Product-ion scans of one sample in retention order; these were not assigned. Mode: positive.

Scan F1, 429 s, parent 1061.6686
399.2107 1.00
401.2050 0.18
400.2135 0.18
685.4307 0.11
686.4470 0.08
687.4325 0.07
398.2908 0.05
243.0731 0.05
397.3324 0.05
402.2176 0.05
607.3767 0.05
227.1914 0.05
340.2840 0.04
202.0934 0.04
226.9575 0.04
399.1049 0.04
244.8555 0.04
212.7702 0.03
226.7416 0.03
275.9569 0.03
245.0580 0.03
337.2399 0.03

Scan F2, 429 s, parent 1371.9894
663.4558 1.00
551.3262 0.61
495.2643 0.45
708.5185 0.44
607.3898 0.42
685.4301 0.38
608.3936 0.37
664.4507 0.35
709.5067 0.22
710.5114 0.20
609.3993 0.19
172.0981 0.18
663.6478 0.18
496.2505 0.17
390.3307 0.16
664.2581 0.16
552.3389 0.15
553.3293 0.15
606.5093 0.15
663.5145 0.15
665.4442 0.15
295.1242 0.15

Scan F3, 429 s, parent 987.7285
685.4280 1.00
325.2749 0.35
687.4495 0.25
325.1140 0.24
323.1719 0.24
330.2372 0.22
331.2398 0.22
685.2631 0.22
370.7949 0.21
326.2850 0.21
329.2270 0.20
831.3455 0.20
326.0981 0.19
324.1638 0.18
596.8475 0.18
674.7585 0.18
324.1884 0.18
327.1988 0.18
167.0392 0.17
329.1349 0.17
287.8121 0.17
688.4083 0.17

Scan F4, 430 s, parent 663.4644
495.2640 1.00
439.2023 0.83
383.1409 0.62
496.2691 0.50
551.3277 0.46
327.0774 0.38
440.2053 0.23
552.3304 0.19
384.1401 0.15
607.3859 0.11
497.2729 0.09
251.0463 0.08
328.0826 0.08
553.3360 0.06
441.2117 0.06
307.1091 0.06
608.3912 0.05
385.1470 0.05
363.1672 0.05
147.1172 0.04

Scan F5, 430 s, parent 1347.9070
685.4350 1.00
686.4390 0.47
687.4397 0.13

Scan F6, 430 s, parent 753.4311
685.4340 1.00
709.3829 0.33
686.4390 0.31
711.3778 0.24
710.3748 0.20
542.2823 0.16
647.4084 0.16
594.2689 0.15
687.4453 0.15
418.2559 0.15
265.9620 0.15
216.9187 0.13
421.8700 0.13
496.2776 0.13
388.1910 0.13
695.3581 0.13
184.8893 0.13
512.0568 0.13
535.2742 0.13
751.5440 0.13
487.6693 0.12
392.7925 0.12

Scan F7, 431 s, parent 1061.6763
399.2102 1.00
401.2038 0.31
685.4272 0.26
400.2117 0.23
299.2165 0.22
311.9016 0.18
421.0855 0.18
134.8589 0.17
215.0759 0.17
397.1594 0.17
251.0295 0.16
538.3453 0.16
1057.8531 0.16
397.2421 0.16
765.7090 0.16
396.2951 0.15
522.7180 0.15
397.8538 0.15
962.2218 0.15
302.9543 0.14
398.2213 0.14
687.4693 0.14

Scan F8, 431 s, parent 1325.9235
495.2639 1.00
663.4514 0.93
551.3234 0.77
607.3879 0.64
552.3195 0.58
496.2665 0.49
664.4473 0.46
608.3913 0.41
665.4526 0.28
383.1462 0.24
440.2096 0.18
439.1989 0.14
497.2708 0.13
592.1500 0.12
606.4795 0.10
414.8799 0.10
507.1501 0.09
543.4876 0.09
265.9488 0.09
485.4080 0.09
496.3147 0.09
499.0833 0.09

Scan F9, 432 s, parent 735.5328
384.1466 1.00
552.3360 0.73
561.9981 0.66
591.3719 0.66
551.3293 0.64
403.6746 0.63
193.0827 0.62
724.3653 0.62
497.2664 0.60
221.9897 0.59
535.3015 0.59
648.4341 0.56
220.8761 0.53
388.9950 0.53
693.8815 0.53
436.9142 0.52
679.4507 0.52
479.2580 0.51
553.3266 0.51
496.2683 0.49
733.5443 0.49
176.1636 0.48

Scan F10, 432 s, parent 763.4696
685.4303 1.00
686.4402 0.57
496.2816 0.26
230.1590 0.24
210.1654 0.23
243.9315 0.23
352.7916 0.23
553.1985 0.23
210.0154 0.22
300.7997 0.22
216.9068 0.22
474.1347 0.22
558.3662 0.22
759.4867 0.22
347.3808 0.21
535.3060 0.21
622.3250 0.21
759.4373 0.21
473.0302 0.21
664.3556 0.20
725.3673 0.20
687.5053 0.19

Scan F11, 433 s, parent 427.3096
427.3049 1.00
271.1247 0.48
354.2809 0.48
381.3197 0.46
134.0602 0.45
425.4911 0.43
202.1188 0.40
214.1572 0.40
252.8615 0.40
388.1474 0.40
158.9669 0.39
418.9925 0.39
387.2892 0.38
175.1454 0.34
237.1530 0.33
364.8479 0.33
251.1838 0.32
184.8995 0.31
311.2970 0.28
309.1866 0.21
176.9252 0.18
418.0744 0.05

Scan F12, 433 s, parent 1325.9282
663.4496 1.00
607.3944 0.87
495.2625 0.86
664.4545 0.75
551.3257 0.75
552.3364 0.32
608.3954 0.25
496.2705 0.19
439.2055 0.13
440.2043 0.13
686.4351 0.10
441.2030 0.10
433.2567 0.09
665.4587 0.08
383.1641 0.08
663.6426 0.08
685.4453 0.08
607.2491 0.07
644.1556 0.07
411.3281 0.07
585.9042 0.07
414.9325 0.07

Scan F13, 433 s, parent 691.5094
688.4442 1.00
689.4465 0.35
124.0814 0.22
317.1996 0.21
376.1527 0.21
679.4090 0.21
307.8617 0.19
439.1885 0.19
605.4078 0.19
687.4517 0.18
664.4426 0.18
330.1756 0.17
492.9529 0.17
501.1261 0.17
689.5262 0.17
439.2219 0.16
683.4927 0.16
434.8033 0.16
682.8737 0.16
687.9540 0.16
688.3000 0.15
457.2090 0.15

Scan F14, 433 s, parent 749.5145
749.5042 1.00
685.4365 0.95
709.3714 0.57
711.3674 0.30
710.3726 0.22
536.7805 0.21
564.2083 0.20
686.4280 0.20
746.2002 0.20
712.3939 0.19
551.3245 0.18
320.8789 0.17
679.4038 0.17
147.1211 0.17
420.1422 0.17
222.8415 0.16
297.0935 0.16
691.9114 0.16
693.3549 0.16
632.4307 0.16
552.3317 0.15
694.3458 0.15

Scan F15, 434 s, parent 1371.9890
663.4526 1.00
607.3875 0.62
664.4509 0.47
551.3236 0.41
708.5093 0.40
495.2645 0.33
552.3402 0.23
709.5218 0.23
384.1543 0.20
608.3925 0.20
685.4459 0.20
665.4373 0.18
411.7723 0.17
269.9625 0.17
511.8716 0.15
704.3853 0.15
645.1765 0.14
666.4810 0.14
452.1334 0.14
662.1309 0.14
476.1953 0.14
605.6219 0.14

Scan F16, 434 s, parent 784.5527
122.0958 1.00
124.0865 0.39
123.0941 0.23
495.2571 0.21
686.4338 0.18
685.4419 0.15
452.2946 0.12
496.2606 0.09
725.4696 0.09
49.9646 0.09
436.7232 0.08
607.3903 0.08
383.1371 0.08
288.1839 0.08
423.0727 0.08
459.8432 0.08
663.4524 0.07
123.0726 0.07
440.7628 0.07
455.3388 0.07
569.4495 0.07
551.3295 0.07

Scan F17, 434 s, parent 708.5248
495.2657 1.00
551.3243 0.77
439.1997 0.72
705.4816 0.61
607.3895 0.52
552.3320 0.45
608.3852 0.43
496.2710 0.39
706.4763 0.29
384.1447 0.27
664.4585 0.25
440.2027 0.24
383.1354 0.24
687.4632 0.21
690.4155 0.21
433.1452 0.20
663.4327 0.20
363.7959 0.18
495.3114 0.16
705.5484 0.16
471.8711 0.15
203.0595 0.15

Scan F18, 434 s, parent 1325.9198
495.2643 1.00
663.4541 0.93
551.3263 0.77
607.3894 0.62
664.4512 0.48
439.2016 0.28
552.3269 0.25
608.3906 0.25
496.2694 0.21
383.1429 0.14
665.4554 0.14
497.2723 0.10
609.3923 0.09
685.4404 0.08
608.5304 0.08
560.3671 0.07
663.1459 0.07
199.1392 0.06
363.1736 0.06
608.6099 0.06
620.1576 0.06
631.6647 0.06

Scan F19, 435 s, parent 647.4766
275.9141 1.00
645.7231 0.83
371.1938 0.80
643.3583 0.77
625.4026 0.75
645.5815 0.75
462.1337 0.73
530.4135 0.65
603.4023 0.65
402.2086 0.63
565.0978 0.63
605.4510 0.63
158.9620 0.62
347.1770 0.62
373.2404 0.62
470.4239 0.62
332.2151 0.58
350.0868 0.58
521.4855 0.58
276.8207 0.57
505.7977 0.57
561.3708 0.57

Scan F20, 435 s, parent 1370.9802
663.4476 1.00
607.3860 0.53
664.4570 0.46
551.3246 0.45
608.3985 0.39
709.5118 0.32
708.5121 0.30
496.2685 0.28
710.5137 0.19
553.3251 0.17
495.2590 0.15
685.4317 0.15
494.4922 0.14
155.0567 0.14
685.4837 0.13
217.0741 0.13
480.3089 0.13
777.1183 0.13
274.2702 0.12
355.0534 0.12
686.3946 0.12
915.7343 0.12

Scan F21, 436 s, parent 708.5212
495.2644 1.00
439.2043 0.95
496.2630 0.68
551.3298 0.61
706.4866 0.51
705.4680 0.50
607.3951 0.30
307.1058 0.29
384.1311 0.26
663.4603 0.24
608.3800 0.23
497.2551 0.21
383.1417 0.21
441.2005 0.20
327.0860 0.19
549.7279 0.17
440.2109 0.17
703.3245 0.15
688.4716 0.14
376.1955 0.14
609.3916 0.14
685.2792 0.14

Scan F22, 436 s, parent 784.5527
122.0970 1.00
123.0953 0.23
124.0867 0.22
685.4296 0.17
608.3967 0.16
123.1026 0.15
107.0753 0.13
72.9347 0.12
551.3238 0.12
439.2161 0.11
518.3224 0.11
607.3926 0.11
106.0672 0.11
110.8445 0.09
167.9331 0.09
460.9493 0.09
100.1265 0.09
554.3387 0.09
687.4588 0.09
312.8724 0.09
439.1881 0.08
687.5997 0.08

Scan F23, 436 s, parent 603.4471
603.4390 1.00
306.8396 0.11
384.7712 0.11
287.1374 0.10
125.1190 0.10
403.2231 0.09
347.1807 0.09
359.3152 0.09
517.3730 0.08
442.1595 0.08
563.3298 0.08
194.9931 0.08
210.0473 0.08
265.9684 0.08
292.8994 0.08
339.3413 0.08
561.3711 0.08
308.2287 0.07
265.7932 0.07
518.3683 0.07
309.2814 0.07
463.1097 0.07

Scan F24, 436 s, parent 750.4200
709.3732 1.00
685.4374 0.81
711.3589 0.69
686.4422 0.51
711.3725 0.48
710.3879 0.42
687.4499 0.32
685.5121 0.24
692.4095 0.24
553.4113 0.22
221.1781 0.21
693.3338 0.21
711.3918 0.21
209.1339 0.20
552.3331 0.20
567.2669 0.20
352.8068 0.18
495.7545 0.18
480.7321 0.18
409.2241 0.18
495.2704 0.18
698.2507 0.18

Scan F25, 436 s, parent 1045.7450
383.2726 1.00
384.2794 0.35
685.4268 0.19
385.2859 0.17
495.2710 0.17
686.4518 0.17
551.3293 0.13
386.2851 0.11
385.2956 0.08
388.2027 0.08
439.1853 0.08
496.8363 0.08
663.4625 0.08
162.9134 0.08
380.2481 0.08
387.2426 0.08
685.9724 0.07
1043.6532 0.07
670.4593 0.07
208.2483 0.07
444.3510 0.07
364.6847 0.07

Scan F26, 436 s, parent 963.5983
685.4331 1.00
686.4417 0.35
304.2960 0.35
687.4436 0.28
302.1511 0.27
142.8603 0.25
399.1370 0.25
429.8543 0.20
251.1461 0.20
161.1021 0.19
295.1518 0.19
298.2479 0.19
184.9375 0.19
643.6310 0.19
303.1587 0.18
269.2438 0.18
271.2560 0.18
299.2075 0.18
305.3006 0.18
300.1599 0.17
334.3080 0.17
532.8686 0.17

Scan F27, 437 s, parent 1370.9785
663.4504 1.00
664.4440 0.51
495.2675 0.46
551.3247 0.42
607.3805 0.36
708.5049 0.36
496.2664 0.30
608.3926 0.25
685.4240 0.22
685.4707 0.22
552.3326 0.22
439.2039 0.20
553.3397 0.19
687.4640 0.19
193.0635 0.16
607.0731 0.15
663.2587 0.13
551.0447 0.13
370.8795 0.12
519.0749 0.12
551.3889 0.12
708.4114 0.12

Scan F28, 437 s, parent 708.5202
495.2645 1.00
607.3864 0.78
439.2021 0.61
551.3296 0.52
327.0759 0.36
383.1434 0.36
705.4719 0.36
608.3920 0.35
440.2085 0.32
552.3271 0.29
307.0908 0.26
663.4447 0.23
317.1007 0.20
233.1855 0.19
688.4405 0.19
124.8765 0.19
687.4846 0.18
115.0750 0.18
210.1224 0.18
496.2689 0.16
371.1710 0.15
284.8454 0.15

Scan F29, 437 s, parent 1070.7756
685.4339 1.00
686.4343 0.51
221.1743 0.40
250.1808 0.24
406.2926 0.15
687.4349 0.14
164.1020 0.12
236.1735 0.09
132.1545 0.08
685.8981 0.08
405.3402 0.07
178.1150 0.07
120.0489 0.07
150.0835 0.07
363.3108 0.06
404.2791 0.06
411.7243 0.06
659.2311 0.06
136.0681 0.06
193.1478 0.06
478.7271 0.05
608.3343 0.05

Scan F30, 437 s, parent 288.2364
272.2020 1.00
273.2044 0.58
258.1841 0.27
230.1599 0.24
285.1579 0.14
217.9783 0.13
159.0750 0.13
245.1785 0.13
188.1419 0.13
260.1389 0.13
274.2070 0.13
263.1586 0.12
259.1888 0.12
131.9784 0.11
160.9896 0.11
147.0513 0.11
174.0921 0.11
94.9185 0.10
195.1516 0.10
112.8611 0.10
153.9015 0.10
217.0712 0.10

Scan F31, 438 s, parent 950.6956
288.2317 1.00
289.2313 0.32
685.4375 0.19
686.4288 0.11
289.1468 0.10
285.1918 0.10
290.2243 0.07
287.1197 0.07
629.4559 0.06
195.1349 0.06
182.0770 0.06
102.8574 0.05
232.7572 0.05
256.1768 0.05
261.1221 0.05
49.9786 0.05
158.9972 0.05
212.2221 0.05
272.1616 0.05
450.1218 0.05
757.5471 0.05
487.4585 0.05

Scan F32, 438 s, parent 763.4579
685.4304 1.00
686.4268 0.78
439.2141 0.35
687.4461 0.31
218.0987 0.26
728.4643 0.22
412.9368 0.21
143.0198 0.20
261.1156 0.20
301.1937 0.19
527.2510 0.19
103.0633 0.18
438.9097 0.17
290.9102 0.16
551.3331 0.16
607.3770 0.15
553.3365 0.15
115.0793 0.14
725.4003 0.14
498.3016 0.14
648.2698 0.14
692.3156 0.14

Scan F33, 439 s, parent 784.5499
122.0966 1.00
685.4319 0.42
123.0946 0.30
124.0865 0.27
439.2010 0.24
440.2092 0.21
551.3270 0.19
607.3766 0.16
495.2569 0.13
120.0642 0.13
417.2492 0.12
400.2953 0.12
747.7789 0.12
369.2143 0.11
672.0789 0.11
496.2719 0.11
107.0723 0.10
153.1297 0.10
506.3892 0.10
686.4508 0.10
437.4558 0.09
552.3026 0.09

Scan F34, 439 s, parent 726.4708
685.4341 1.00
686.4376 0.46
687.4371 0.11

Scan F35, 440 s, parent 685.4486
440.2069 1.00

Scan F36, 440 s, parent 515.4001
166.0864 1.00
174.1382 0.74
272.1583 0.74
275.2534 0.72
383.0010 0.72
109.0955 0.69
241.1823 0.69
308.1869 0.69
426.7858 0.69
446.5187 0.67
133.0782 0.66
301.2075 0.57
472.8965 0.57
239.2297 0.56
513.4873 0.56
320.1774 0.54
270.2082 0.49
429.3017 0.48
207.0352 0.44
465.2196 0.34
508.3660 0.26
289.0834 0.25

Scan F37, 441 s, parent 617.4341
95.0853 1.00
177.1425 0.81
571.4051 0.76
369.1645 0.74
162.9059 0.71
381.8644 0.71
487.2256 0.69
506.6846 0.69
474.7855 0.67
484.2647 0.67
248.1274 0.66
301.2869 0.66
421.1837 0.66
176.9965 0.64
577.3085 0.64
297.2242 0.62
451.7743 0.62
148.9374 0.60
222.9488 0.59
258.0597 0.59
447.4107 0.59
533.3237 0.53

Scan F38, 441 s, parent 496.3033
310.1571 1.00
111.0269 0.94
88.1166 0.92
279.0771 0.88
457.3329 0.88
494.5648 0.86
365.7193 0.82
494.3212 0.82
464.3613 0.80
256.2659 0.76
339.0994 0.76
158.9871 0.74
439.2057 0.73
158.9696 0.71
282.7766 0.71
226.9547 0.69
341.9936 0.69
494.3596 0.69
486.8170 0.67
187.1092 0.65
259.1830 0.61
481.1905 0.61

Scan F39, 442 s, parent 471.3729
471.3679 1.00
362.1888 0.67
250.0627 0.67
306.1225 0.38
174.0305 0.19
173.9833 0.18
108.0875 0.17
219.2111 0.16
123.1190 0.15
207.8923 0.15
228.1947 0.14
362.1162 0.14
363.1796 0.14
173.1416 0.14
184.8847 0.14
307.1410 0.14
53.9711 0.13
428.3578 0.13
230.0957 0.13
196.1036 0.12
364.2060 0.12
219.9721 0.11

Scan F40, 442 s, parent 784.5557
122.0973 1.00
685.4195 0.18
495.2622 0.14
551.3391 0.14
123.0912 0.13
686.4483 0.11
124.0880 0.09
439.2100 0.08
119.0565 0.07
293.1447 0.07
585.3605 0.07
125.0808 0.06
227.2082 0.06
411.8898 0.06
780.9681 0.06
663.4222 0.06
345.8026 0.06
437.1725 0.06
453.3069 0.06
370.7799 0.06
121.0875 0.05
440.2024 0.05

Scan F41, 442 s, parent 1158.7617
496.2948 1.00
685.4343 0.74
686.4397 0.46
497.2958 0.36
498.2962 0.16
687.4321 0.12
607.4017 0.06
301.7084 0.05
684.3157 0.05
242.0144 0.05
495.3748 0.05
552.3256 0.04
273.0783 0.04
366.8506 0.04
129.9808 0.04
244.8402 0.04
688.4642 0.04
363.1850 0.04
226.9535 0.04
355.2410 0.04
371.2207 0.04
499.3003 0.04

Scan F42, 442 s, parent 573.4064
426.9173 1.00
158.1025 0.81
188.0114 0.75
127.1464 0.67
531.3995 0.65
535.2374 0.65
441.3104 0.61
469.1514 0.61
511.3454 0.61
334.1842 0.60
352.7919 0.60
510.6211 0.60
367.2929 0.58
147.0464 0.56
216.9187 0.56
346.2691 0.56
289.0935 0.54
97.0085 0.53
454.2269 0.53
350.2656 0.51
292.9539 0.49
496.2953 0.47

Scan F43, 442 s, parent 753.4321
685.4361 1.00
709.3815 0.59
711.3758 0.56
686.4418 0.48
712.3850 0.32
693.3491 0.22
694.3637 0.22
710.3866 0.20
712.3682 0.20
147.1091 0.17
713.3761 0.15
692.4410 0.15
692.9072 0.14
362.2942 0.13
292.3513 0.12
607.3808 0.12
687.4329 0.12
404.3109 0.12
464.2498 0.12
149.1244 0.12
690.3686 0.12
704.3859 0.12

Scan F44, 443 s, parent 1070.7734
685.4330 1.00
686.4360 0.41
250.1775 0.33
687.4354 0.23
266.1699 0.14
221.1741 0.11
406.3271 0.09
220.1684 0.09
407.3258 0.08
249.8482 0.06
122.0590 0.05
150.0874 0.05
409.2951 0.05
255.9600 0.05
574.2134 0.05
687.3438 0.05
189.1674 0.05
357.4085 0.05
362.3051 0.05
211.0117 0.05
382.8488 0.05
412.2573 0.05

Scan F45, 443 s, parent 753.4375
685.4265 1.00
711.3760 0.89
686.4435 0.82
709.3801 0.64
94.0652 0.25
710.3693 0.23
655.3322 0.22
687.4300 0.21
435.1356 0.21
712.3679 0.21
692.4354 0.18
387.2032 0.17
365.8181 0.17
695.3294 0.16
506.1781 0.16
448.8682 0.16
751.0214 0.16
294.1370 0.15
420.1832 0.15
440.1987 0.15
478.7659 0.15
684.8310 0.15

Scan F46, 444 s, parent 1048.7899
383.3116 1.00
685.4248 0.53
686.4454 0.38
607.4003 0.35
439.2112 0.29
384.3178 0.29
495.2699 0.23
663.4532 0.22
551.3260 0.20
608.3753 0.16
687.4482 0.15
390.3076 0.14
552.3137 0.14
496.2543 0.12
502.8878 0.11
161.9723 0.11
879.3220 0.11
383.9019 0.10
256.9512 0.10
226.1846 0.10
228.1885 0.10
144.8607 0.10

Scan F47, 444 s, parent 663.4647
439.2027 1.00
495.2635 0.82
383.1396 0.67
551.3257 0.39
327.0775 0.38
496.2673 0.29
440.2079 0.28
384.1430 0.22
552.3274 0.12
607.3905 0.10
251.0456 0.10
441.2034 0.07
328.0790 0.06
307.1111 0.06
553.3320 0.05
497.2678 0.05
608.3899 0.05
363.1709 0.04
147.1187 0.03

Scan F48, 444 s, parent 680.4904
495.2636 1.00
551.3257 0.94
439.2036 0.69
607.3910 0.59
383.1402 0.50
552.3305 0.43
608.3945 0.38
496.2684 0.38
663.4473 0.18
440.2068 0.17
327.0742 0.17
384.1452 0.15
307.1035 0.12
497.2744 0.12
664.4578 0.12
553.3401 0.10
609.4031 0.10
363.1675 0.09
677.9263 0.07
385.1461 0.06
251.0574 0.05
551.4929 0.05

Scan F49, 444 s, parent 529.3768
49.9701 1.00
286.9720 0.90
441.7784 0.90
327.9697 0.88
526.3597 0.88
344.7964 0.84
449.1126 0.80
316.7885 0.78
263.1325 0.76
483.3755 0.76
184.8941 0.73
330.3638 0.73
164.0865 0.71
527.4515 0.71
383.2109 0.69
387.2383 0.69
430.2750 0.67
482.4264 0.67
300.1580 0.65
457.2729 0.65
485.7501 0.65
527.7944 0.61

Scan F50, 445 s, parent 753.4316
685.4353 1.00
709.3726 0.73
711.3792 0.61
710.3762 0.41
686.4340 0.37
712.3857 0.34
648.2894 0.31
751.4819 0.28
694.3427 0.28
695.3423 0.27
687.4359 0.25
693.9234 0.22
638.3095 0.20
93.0545 0.19
691.4247 0.19
642.2579 0.19
486.1801 0.18
693.3615 0.18
94.0660 0.18
691.9011 0.18
132.9885 0.18
708.8348 0.18

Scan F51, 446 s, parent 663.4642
495.2656 1.00
439.2035 0.86
383.1412 0.81
551.3285 0.47
327.0769 0.37
496.2684 0.32
440.2079 0.29
384.1453 0.17
607.3875 0.14
552.3287 0.13
328.0797 0.09
307.1097 0.08
251.0454 0.06
441.2113 0.06
608.3923 0.05
147.1170 0.05
497.2698 0.04
363.1740 0.04
553.3349 0.04
252.0470 0.03
385.1471 0.03

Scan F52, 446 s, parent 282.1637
226.0963 1.00
227.1003 0.63
135.1319 0.45
183.0730 0.44
209.0938 0.44
118.0597 0.41
105.0775 0.40
120.0991 0.38
133.0668 0.37
143.1031 0.37
184.0716 0.37
240.1727 0.37
121.0520 0.36
184.1164 0.36
256.1705 0.36
119.0848 0.36
163.1158 0.36
133.0829 0.35
180.0791 0.34
95.0562 0.33
106.9196 0.33
147.0846 0.32

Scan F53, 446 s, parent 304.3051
212.2413 1.00
91.0591 0.50
248.1808 0.45
92.0570 0.42
108.0835 0.41
189.1485 0.40
218.1517 0.39
207.0869 0.36
230.1536 0.36
194.1104 0.34
133.0852 0.33
246.1865 0.33
304.3031 0.33
286.2211 0.30
289.1749 0.28
147.1141 0.25
302.2482 0.25
290.1437 0.24

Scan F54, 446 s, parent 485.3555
159.0977 1.00
425.2537 0.96
185.1353 0.90
466.4613 0.83
136.9774 0.79
220.2143 0.79
190.0200 0.77
346.9771 0.71
134.0996 0.67
108.0525 0.65
145.9576 0.65
203.1334 0.65
364.2177 0.65
439.3311 0.65
313.8874 0.63
163.0787 0.62
237.1013 0.62
311.1957 0.62
245.1862 0.60
400.1559 0.60
478.6532 0.60
369.2487 0.56

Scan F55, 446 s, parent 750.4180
709.3737 1.00
710.3915 0.57
711.3766 0.57
685.4321 0.44
686.4312 0.42
694.3573 0.27
663.4353 0.27
712.3785 0.27
702.1486 0.27
551.3301 0.25
648.3968 0.22
317.0512 0.22
333.0704 0.20
420.2163 0.19
488.1884 0.19
283.0948 0.19
705.9614 0.19
260.0074 0.18
353.6862 0.18
449.1613 0.18
552.3515 0.18
693.4601 0.18

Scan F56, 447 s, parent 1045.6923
685.4296 1.00
686.4320 0.46
385.2332 0.35
383.2743 0.30
687.4425 0.27
382.2480 0.17
381.3126 0.16
516.7789 0.16
384.3268 0.15
177.7922 0.14
240.1943 0.14
381.2627 0.14
203.1419 0.13
694.4331 0.13
239.2421 0.13
384.0726 0.12
172.0070 0.12
219.1700 0.12
692.9025 0.12
693.3898 0.12
379.2245 0.11
383.2112 0.11

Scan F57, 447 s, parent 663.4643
439.2027 1.00
495.2651 0.97
383.1412 0.69
551.3257 0.45
440.2041 0.34
496.2688 0.32
327.0779 0.28
384.1407 0.15
552.3321 0.14
607.3867 0.13
328.0772 0.12
251.0444 0.10
441.2056 0.09
497.2724 0.09
608.3899 0.08
307.1064 0.06
553.3340 0.05
147.1189 0.03
363.1739 0.03
661.4565 0.03

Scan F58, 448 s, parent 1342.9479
685.4352 1.00
686.4368 0.33
663.4481 0.10
687.4394 0.05
664.4568 0.04
607.3870 0.04
551.3291 0.04

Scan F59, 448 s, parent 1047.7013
685.4346 1.00
686.4413 0.44
385.2334 0.36
687.4395 0.09
386.2333 0.06
383.3200 0.06
663.4578 0.05
268.1380 0.05
383.2776 0.04
664.4417 0.04
687.7307 0.04
686.2462 0.03
329.2365 0.03
686.6454 0.03
692.9023 0.03
289.0463 0.03
552.7376 0.03
691.9070 0.03
128.9572 0.03
439.7776 0.03
604.0565 0.03
607.4169 0.03

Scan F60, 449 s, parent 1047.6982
685.4368 1.00
686.4338 0.58
385.2334 0.38
687.4393 0.14
386.2338 0.05
383.2741 0.05
688.4463 0.04
495.2498 0.03
663.4767 0.03
692.4357 0.03

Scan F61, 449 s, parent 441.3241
441.3195 1.00
353.6623 0.44
147.1201 0.39
352.6747 0.34
348.1568 0.28
353.1817 0.27
191.1656 0.26
271.1020 0.26
358.3123 0.22
218.0399 0.22
263.0520 0.21
58.9561 0.21
184.8915 0.21
364.0275 0.20
325.1538 0.19
165.8479 0.19
163.1447 0.19
355.1697 0.19
219.9986 0.18
195.9949 0.18
281.1786 0.18
404.2069 0.18

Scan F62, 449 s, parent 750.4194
709.3750 1.00
710.3818 0.59
711.3869 0.53
685.4344 0.51
385.2333 0.30
686.4338 0.24
712.3885 0.24
387.1984 0.23
693.3379 0.21
695.3606 0.17
439.2015 0.17
694.3552 0.15
250.8340 0.13
287.1071 0.12
518.3225 0.12
694.3376 0.12
125.0233 0.12
147.0898 0.11
132.9818 0.11
647.2869 0.11
526.8168 0.11
296.1408 0.10

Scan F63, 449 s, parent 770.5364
685.4388 1.00
109.0725 0.83
726.3655 0.69
162.1370 0.61
671.3511 0.60
727.3741 0.60
330.9467 0.59
273.1606 0.51
117.0885 0.50
728.3965 0.50
766.4993 0.50
129.9853 0.49
727.0949 0.47
50.9130 0.46
108.0841 0.46
350.0533 0.46
161.1274 0.45
252.8808 0.45
630.9346 0.45
437.2766 0.44
728.3768 0.44
495.2671 0.43

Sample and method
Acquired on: maXis
Sample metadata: run type: standard; dose: 10 µM; extract: methanol
Dataset: NIH Pharmacologically Active Library
